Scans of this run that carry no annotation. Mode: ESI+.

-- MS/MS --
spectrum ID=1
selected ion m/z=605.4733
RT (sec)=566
mass	Abundance %
91.0626	3
104.1006	4
107.0916	3
111.0859	3
119.0933	2
123.1169	5
137.1211	3
184.0802	2
189.1672	2
193.0787	5
213.1084	3
237.1112	5
240.9271	3
255.0967	3
307.1614	3
307.2247	32
308.2284	5
309.1196	12
309.2476	3
313.1399	3
317.2355	3
321.1152	5
321.2340	16
322.2404	7
335.2095	2
337.1541	3
345.1751	2
367.2551	3
431.2322	3
433.3710	2
447.3094	3
546.4146	3
603.4416	4
605.4725	100

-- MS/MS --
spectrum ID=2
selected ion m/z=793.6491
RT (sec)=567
mass	Abundance %
103.0809	5
121.1044	5
133.0818	6
147.1048	8
181.0826	6
184.0736	64
191.1309	15
208.1432	5
233.1093	5
237.1104	8
251.1241	7
253.1361	5
265.1129	6
267.1187	6
275.1378	6
281.1155	5
283.1203	7
285.1353	5
309.1750	5
337.1944	6
357.1562	5
367.3134	11
369.1454	5
371.2340	6
392.1736	5
417.2446	5
449.3176	100
450.3284	9
451.3251	9
480.2869	11
481.2701	11
483.2850	11
601.8732	5
605.5407	6
606.5444	11
667.5698	5

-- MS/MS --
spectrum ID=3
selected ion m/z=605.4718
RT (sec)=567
mass	Abundance %
98.9804	1
119.0921	1
135.0062	1
142.9407	1
165.0877	1
173.0898	1
179.0780	1
179.1076	1
181.0825	2
184.0801	1
187.1507	1
193.0923	1
193.1202	1
199.1736	1
209.0822	1
219.1333	1
277.1333	1
281.1414	1
293.1639	1
299.0201	1
307.1803	1
307.2239	35
308.2292	8
309.1210	3
310.1213	1
321.2409	19
322.2425	4
387.1067	1
431.3615	1
447.2239	1
472.3447	1
545.4611	1
585.4377	1
603.4680	1
603.5360	1
605.4738	100

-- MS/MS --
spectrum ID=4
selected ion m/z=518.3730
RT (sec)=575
mass	Abundance %
135.0041	8
165.0837	5
173.0937	5
176.0673	7
180.0505	5
249.0657	12
258.1396	5
267.1207	6
305.1252	23
306.1373	7
361.1910	100
362.1971	34
380.1526	5
403.2416	5
417.2533	50
418.2532	14
473.3187	8
474.3186	8
515.3557	11

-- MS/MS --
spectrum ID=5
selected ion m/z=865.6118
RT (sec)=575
mass	Abundance %
110.0273	5
121.1045	5
129.0918	6
131.0778	6
133.0954	6
147.1074	5
177.1073	9
179.0664	5
181.0855	5
184.0728	5
191.1269	5
199.0949	6
227.1284	6
235.1593	6
239.2331	5
270.9801	8
385.2733	6
393.1925	15
393.2242	16
393.2976	48
394.3023	25
395.2142	10
425.2120	5
437.3291	5
493.2434	6
495.3028	100
495.6527	6
496.1930	5
496.3018	24
497.3015	7
499.2830	5
533.4276	5
677.4431	5
721.3508	7
808.5830	9
865.6169	17

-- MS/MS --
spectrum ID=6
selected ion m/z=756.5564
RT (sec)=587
mass	Abundance %
86.1054	6
89.0626	2
117.0543	3
135.0072	8
142.9332	2
143.1057	2
146.9845	11
164.9178	5
165.0823	2
176.0667	2
184.0724	56
197.0777	3
203.1771	2
208.9462	2
210.9349	2
217.1901	2
232.9018	3
239.0471	2
245.1833	2
309.1653	3
328.2898	2
433.3630	2
447.2059	2
466.8683	2
481.2564	3
486.2772	2
535.2951	2
573.4230	2
573.4769	4
574.4720	2
619.8046	2
620.3273	2
622.4023	3
756.5568	100

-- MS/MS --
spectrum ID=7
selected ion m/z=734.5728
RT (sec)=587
mass	Abundance %
98.1125	5
103.0812	5
125.0057	7
147.9957	4
164.0828	4
164.9242	7
184.0753	100
185.0726	17
204.1693	5
216.9143	5
247.2451	6
252.2679	6
264.2693	12
265.2588	8
272.2573	13
276.1222	5
280.8989	4
282.2785	88
283.2826	11
300.2853	31
314.2685	7
318.2987	4
339.1721	5
506.5037	5
518.4803	7
536.4951	8
537.5080	8
538.5046	5
553.2816	6
554.5166	57
555.5168	39
556.5221	12
572.5217	24
573.5156	18
714.3556	4
734.5729	11

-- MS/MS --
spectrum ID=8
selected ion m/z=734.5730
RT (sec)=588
mass	Abundance %
177.1271	2
184.0752	95
185.0758	3
194.0938	2
222.0819	3
252.2703	6
254.2428	2
264.2692	25
265.2513	15
272.2562	14
273.2586	4
282.2784	81
283.0741	3
283.2818	14
284.2806	3
300.2874	41
301.2908	4
314.2658	10
315.2755	3
318.3005	8
324.2931	3
344.2819	4
460.7695	3
506.4844	5
518.4943	4
519.4979	4
536.5065	19
537.5042	11
538.5118	3
554.5082	100
555.5151	39
556.5226	7
572.5208	41
573.5289	12
574.5249	3
602.5524	3

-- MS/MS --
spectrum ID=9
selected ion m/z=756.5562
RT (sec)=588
mass	Abundance %
133.0257	3
146.9859	3
151.0737	3
166.0952	3
184.0440	3
184.0752	51
241.0542	2
278.1796	2
284.1466	2
295.1655	2
314.8685	2
328.2734	3
512.3278	2
551.5060	2
567.8030	2
594.5092	2
754.9086	3
756.5588	100

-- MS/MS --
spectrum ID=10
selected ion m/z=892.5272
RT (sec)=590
mass	Abundance %
157.0847	5
210.1368	6
258.8201	6
321.1237	7
341.3073	6
364.1759	6
386.2649	8
485.2416	5
504.9873	7
506.2359	10
553.3844	6
580.5467	6
756.5610	100
757.5626	60
758.5641	14
822.4861	10
824.4778	7

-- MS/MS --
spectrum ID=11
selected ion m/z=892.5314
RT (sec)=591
mass	Abundance %
146.9799	6
153.1155	6
184.0692	10
216.9209	6
226.9535	6
265.1321	5
269.1319	5
271.1157	5
318.2120	7
341.2856	6
344.9197	5
385.2715	5
396.9952	5
481.2713	5
488.2032	6
505.2417	31
506.2208	5
506.2551	5
621.3933	5
627.5189	5
715.4053	5
718.6821	6
723.4825	5
752.5528	5
756.5558	100
757.5652	41
758.5772	8
822.4812	7
889.4877	9

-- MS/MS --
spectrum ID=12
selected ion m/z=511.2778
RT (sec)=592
mass	Abundance %
123.0457	12
142.9412	100
175.0322	7
181.0837	16
262.8600	6
274.0732	5
283.2621	6
289.1307	5
302.8593	7
309.1689	5
325.1618	6
365.1913	5
509.2997	8

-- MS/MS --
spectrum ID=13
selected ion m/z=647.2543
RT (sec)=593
mass	Abundance %
142.9416	18
149.1348	4
160.9520	4
164.9236	100
197.0831	7
232.9069	33
433.3326	6
645.5255	4

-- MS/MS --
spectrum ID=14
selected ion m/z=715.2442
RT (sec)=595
mass	Abundance %
109.0276	7
123.0409	5
142.9432	15
158.9646	5
164.9222	37
193.0870	5
210.9272	6
218.0647	5
226.9501	5
227.1288	5
232.9082	100
234.8831	5
234.9028	6
253.1352	6
270.9856	5
300.9605	5
315.0018	6
360.8376	5
401.2498	5
422.2161	5
442.9060	5
481.2534	5
511.2870	8

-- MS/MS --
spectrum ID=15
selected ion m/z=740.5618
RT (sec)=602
mass	Abundance %
145.1280	6
164.0114	6
181.0843	6
184.0699	8
216.9145	7
217.1839	6
268.2569	5
297.0925	6
297.1310	6
314.9923	6
325.1277	7
361.2784	6
403.2161	6
603.5098	6
738.5475	12
740.5604	100

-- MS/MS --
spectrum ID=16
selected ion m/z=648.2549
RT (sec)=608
mass	Abundance %
84.0964	6
123.0440	5
135.0064	7
142.9407	24
160.9501	7
164.9229	100
166.9165	4
193.0767	4
216.9225	5
232.9072	26
237.1107	6
240.9171	5
263.1262	5
270.9808	4
277.0958	5
277.1758	4
309.1294	6
313.1257	4
341.1592	4
347.2544	5
349.1762	4
373.2684	4
396.9401	6
428.9201	4

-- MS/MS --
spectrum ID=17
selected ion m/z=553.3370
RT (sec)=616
mass	Abundance %
134.0226	6
135.0091	6
142.9408	43
143.9429	4
189.0505	6
209.0943	4
233.1155	4
237.1093	5
298.3524	9
367.2078	4
423.1917	4
425.2469	4
439.1854	4
441.2191	16
442.2130	7
482.2719	6
483.2805	10
493.2595	4
495.1964	4
497.2753	100
498.1943	5
498.2746	30
499.3017	5
550.6276	86
551.1406	4
551.3458	4
551.6297	53

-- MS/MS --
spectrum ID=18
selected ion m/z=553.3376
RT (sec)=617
mass	Abundance %
119.1232	5
123.0809	5
133.1010	7
135.0036	8
142.9408	80
159.0349	5
165.0565	6
180.1230	6
224.1007	5
235.1254	6
242.9815	5
251.1595	5
252.0914	5
267.1499	5
277.1474	5
280.2556	5
282.2787	5
295.1527	7
298.3448	19
341.1477	5
367.1712	5
385.1488	10
421.2103	6
441.2200	21
451.2457	5
483.2809	8
497.2757	100
498.2292	5
498.2882	18
499.2816	9
511.2582	7
538.3494	5
550.6260	91
550.7519	5
551.3226	5
551.6303	66

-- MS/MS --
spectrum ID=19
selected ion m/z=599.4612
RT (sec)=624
mass	Abundance %
95.0880	3
132.9910	3
135.0059	12
190.0772	2
197.0815	3
215.0499	3
226.9483	6
237.1144	4
251.0882	4
270.9695	4
271.9754	3
281.1492	2
331.8937	2
352.9292	3
353.2174	3
392.8963	3
467.2405	2
481.3729	2
493.1760	3
532.2729	4
597.3307	2
599.4589	100

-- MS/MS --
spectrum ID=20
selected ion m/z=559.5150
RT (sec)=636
mass	Abundance %
145.0984	5
158.9647	14
176.0686	6
179.0348	6
184.8818	6
195.0983	5
205.0883	5
209.0819	6
216.9162	10
218.9169	6
226.9502	12
262.2365	7
263.2410	6
264.2693	10
287.0448	5
309.1353	7
401.1704	5
423.2307	5
557.4388	5
559.5137	100

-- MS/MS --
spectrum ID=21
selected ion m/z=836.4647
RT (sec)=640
mass	Abundance %
90.9813	14
135.0047	7
146.9828	6
158.9661	39
159.9701	4
175.0395	3
184.0722	7
185.0825	3
216.9220	6
226.9514	100
237.1072	3
270.9783	8
294.9365	3
295.1544	3
315.0027	7
323.1450	5
337.2739	3
362.9233	18
365.1910	3
383.1680	3
430.9162	18
481.2484	3
481.2730	3
483.2655	3
498.8945	7
505.2363	3
566.8885	6
632.5003	28
633.5079	13
650.5809	3
773.5142	3
832.5728	5
833.5306	4
833.5851	7
833.6411	4
834.5907	9

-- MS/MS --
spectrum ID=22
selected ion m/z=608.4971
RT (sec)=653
mass	Abundance %
123.0435	5
135.0053	15
180.0802	5
191.1050	4
192.0785	5
200.9524	19
214.9621	4
235.1260	5
267.1180	8
270.9359	5
270.9771	20
283.2586	12
291.0354	5
295.1519	7
308.1908	5
317.1366	7
329.2153	5
371.0829	4
405.1653	4
608.4969	100

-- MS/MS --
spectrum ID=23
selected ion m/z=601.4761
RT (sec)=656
mass	Abundance %
135.0039	8
137.0586	5
150.9823	5
218.0156	6
226.9453	4
253.0938	6
269.1402	5
270.9808	5
299.2993	5
532.4340	5
532.4719	15
533.4689	29
599.5551	8
601.4766	100

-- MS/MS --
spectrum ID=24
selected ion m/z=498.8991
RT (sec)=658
mass	Abundance %
90.9811	6
123.0477	7
139.0737	6
156.9924	6
158.9657	70
160.9745	6
165.0927	8
177.0924	6
195.1032	6
216.9267	5
226.9254	6
226.9509	100
233.1052	6
251.1135	5
253.1266	6
262.2479	5
264.2556	7
267.1571	8
278.9777	6
306.1299	5
359.2308	5
367.1783	7
381.2588	5
423.1939	9
497.2422	6
497.3010	7

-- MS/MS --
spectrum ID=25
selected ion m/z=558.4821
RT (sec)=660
mass	Abundance %
90.9787	5
123.0477	7
135.0106	6
149.1444	5
158.9646	12
167.0582	5
176.0648	8
196.0716	4
200.0005	4
210.0564	5
216.9257	5
223.1071	6
235.1294	4
286.0544	5
287.1381	4
289.1048	4
295.1512	5
485.3582	4
491.2141	4
558.4835	100

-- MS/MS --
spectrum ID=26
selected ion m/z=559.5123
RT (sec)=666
mass	Abundance %
95.0827	4
121.0639	4
163.0355	4
175.0390	7
176.0728	4
181.0816	4
197.0778	5
212.0965	4
216.9312	4
231.1042	4
237.1118	6
252.2692	9
264.2666	100
265.2669	5
282.2764	13
283.2789	8
307.2589	5
351.2032	4
487.2645	5
559.5143	32

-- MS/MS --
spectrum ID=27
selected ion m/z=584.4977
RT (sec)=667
mass	Abundance %
102.0895	2
104.1143	2
123.1218	4
135.0004	2
193.0788	2
237.1476	2
241.1063	2
243.0680	2
249.1187	2
251.1200	2
252.0818	2
279.1148	2
305.2464	2
307.1244	2
315.0033	2
339.1339	2
567.5183	2
584.4983	100

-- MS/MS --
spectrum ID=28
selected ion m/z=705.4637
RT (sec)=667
mass	Abundance %
135.0035	7
145.1280	5
175.0352	6
209.0833	10
215.0623	5
223.0951	6
226.9532	15
227.9492	5
261.1321	6
261.9263	5
305.1674	5
357.2478	5
357.2809	5
433.2558	5
607.3723	5
634.5280	5
637.3544	6
637.4767	100
638.4807	59
639.4839	5
671.4063	7

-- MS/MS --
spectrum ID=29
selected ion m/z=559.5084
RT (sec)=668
mass	Abundance %
82.0674	7
95.0883	6
123.0460	6
169.0411	7
179.1069	7
193.0872	7
236.2320	5
251.1265	6
252.2655	17
253.2646	7
262.2525	10
264.2672	100
265.2704	14
282.2749	24
308.2614	7
334.1989	6
503.4414	6
557.3837	11
557.4341	16
559.5115	54

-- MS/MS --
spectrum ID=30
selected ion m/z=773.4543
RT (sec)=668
mass	Abundance %
90.9838	5
123.0433	8
158.9622	5
219.0568	5
226.9485	11
237.1113	6
279.1613	6
283.0737	5
298.0315	7
299.0743	6
325.1595	5
326.8680	5
401.2227	5
456.2462	5
550.7320	5
571.5085	4
588.5055	5
637.4739	100
638.4849	53
639.4877	17
769.6969	5

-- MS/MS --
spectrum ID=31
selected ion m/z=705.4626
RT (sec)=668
mass	Abundance %
90.9791	6
140.1444	4
223.0963	4
225.0752	4
226.9515	15
265.1955	3
276.9555	4
363.1586	4
365.1851	3
379.2955	4
433.2841	4
453.1924	4
461.2662	4
551.3262	4
628.5689	5
637.3988	4
637.4769	100
638.4762	59
639.4874	13
641.4875	4
663.4449	5
702.5847	4
703.4073	4
703.4965	7
703.5812	5

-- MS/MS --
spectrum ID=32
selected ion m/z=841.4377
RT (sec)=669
mass	Abundance %
90.9769	6
137.0594	5
149.0508	5
158.9665	67
179.1519	4
226.9520	100
333.2308	5
356.1022	4
391.0610	5
423.2491	5
430.9062	10
477.3414	5
505.2331	8
637.4786	11
639.4684	4
657.0231	5
796.5423	5
839.6710	6

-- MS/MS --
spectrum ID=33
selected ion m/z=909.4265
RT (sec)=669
mass	Abundance %
158.9657	26
160.0302	3
215.1242	3
226.9523	100
228.9563	4
293.1259	5
294.9403	9
319.0664	3
349.1958	3
362.9337	3
365.1863	3
398.8426	4
430.9135	6
498.9019	3
637.4817	10
638.4875	6

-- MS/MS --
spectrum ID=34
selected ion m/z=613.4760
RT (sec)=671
mass	Abundance %
123.0352	2
135.0060	10
139.0364	2
163.0736	2
181.0854	5
194.0588	2
202.9892	2
205.0392	2
209.1131	2
237.1519	2
238.1395	2
239.1202	3
251.0953	2
251.1302	3
255.2271	2
270.9757	4
281.1320	2
283.2664	5
295.1357	2
296.1582	2
300.0255	2
309.1645	2
311.1416	3
325.1603	2
332.1696	2
351.1777	3
361.1615	2
407.9497	2
439.2267	2
449.2490	2
481.2660	2
523.4532	2
610.4423	2
611.3134	2
611.5245	2
613.4823	100

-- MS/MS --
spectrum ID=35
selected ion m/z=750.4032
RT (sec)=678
mass	Abundance %
118.9736	2
121.0650	2
135.0072	11
163.0023	2
191.0326	3
203.1104	2
214.1086	2
226.9503	8
235.1390	4
237.1020	2
242.9774	2
251.1250	4
252.1250	3
270.9731	10
271.9809	3
272.0253	2
293.1360	2
297.1070	3
300.9824	4
309.1259	3
321.1617	3
324.1979	3
343.2204	3
367.2453	3
419.2079	3
521.3298	3
527.2744	2
529.2288	2
543.2554	2
709.3802	100
710.2833	4
710.3853	36
711.3766	42
712.3138	3
712.3874	22
713.3840	3

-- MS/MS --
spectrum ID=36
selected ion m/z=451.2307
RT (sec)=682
mass	Abundance %
121.0676	20
123.0445	54
135.0041	100
176.0660	15
179.0717	19
179.1044	21
181.0849	38
187.0359	16
193.0856	43
195.0985	20
209.0761	42
219.0973	15
221.1138	13
223.0951	29
235.1290	20
237.1091	34
251.1220	16
261.1446	15
265.0995	23
265.1749	13
277.1316	14
279.1165	16
279.1555	39
281.1339	15
293.1348	14
293.1671	17
315.1907	18
365.1927	14
368.3487	13
381.1784	13
385.1716	14
391.2102	27
393.2141	15
449.2220	35
449.2902	33
449.3363	13

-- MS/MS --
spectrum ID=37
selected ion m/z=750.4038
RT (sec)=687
mass	Abundance %
135.0063	1
149.0233	1
158.9630	2
191.1144	1
207.0318	1
226.9502	2
235.0914	2
238.1065	1
251.1312	1
270.9717	1
292.0971	1
293.1312	1
301.1034	1
309.1642	2
323.1884	1
330.0607	2
351.1495	1
351.1720	1
363.1846	1
385.1748	1
391.1628	1
416.3540	1
583.4632	2
695.3478	1
709.3791	100
710.2323	1
710.2897	3
710.3832	46
711.3049	3
711.3777	55
712.3848	14
713.3706	2
746.6048	1
750.4087	1

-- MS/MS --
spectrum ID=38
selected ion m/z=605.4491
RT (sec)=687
mass	Abundance %
133.0319	3
183.0998	3
193.0821	4
195.1017	5
207.1015	6
249.0105	3
279.1193	3
291.1284	3
293.1310	4
325.2123	7
332.1006	4
407.2070	3
491.2725	3
605.4463	100

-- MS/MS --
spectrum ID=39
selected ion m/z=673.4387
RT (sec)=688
mass	Abundance %
93.0738	7
165.0593	5
205.0847	4
211.1018	7
225.0663	5
232.9061	6
251.1202	5
251.1640	5
277.1819	4
280.1100	5
292.3135	4
337.1422	5
366.1310	5
367.1781	5
446.3228	4
457.3956	6
540.2827	5
605.4504	100
606.4498	38
607.4454	12
670.4996	5

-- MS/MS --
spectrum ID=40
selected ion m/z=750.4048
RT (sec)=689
mass	Abundance %
139.0432	1
162.9999	1
175.1307	1
193.0867	3
221.0638	1
226.9555	3
237.1052	1
251.1292	2
257.0537	1
265.1201	1
293.1718	1
335.1425	1
339.2137	1
403.1682	1
437.2386	1
474.8581	1
532.2573	1
600.8614	1
709.2319	2
709.3816	100
710.3211	4
710.3812	44
711.2693	1
711.3805	48
711.6926	1
712.3847	19
713.3852	1

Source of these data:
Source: Mus musculus
Instrument: maXis 4G
Preparation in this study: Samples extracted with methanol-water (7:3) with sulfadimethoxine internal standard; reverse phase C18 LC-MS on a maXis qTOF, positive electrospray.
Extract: methanol-water (7:3)
Material: ileum
Treatment: PLT bile acid gavage
Data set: Bile acids gavage experiment
Keywords: bile acids, mice
Repository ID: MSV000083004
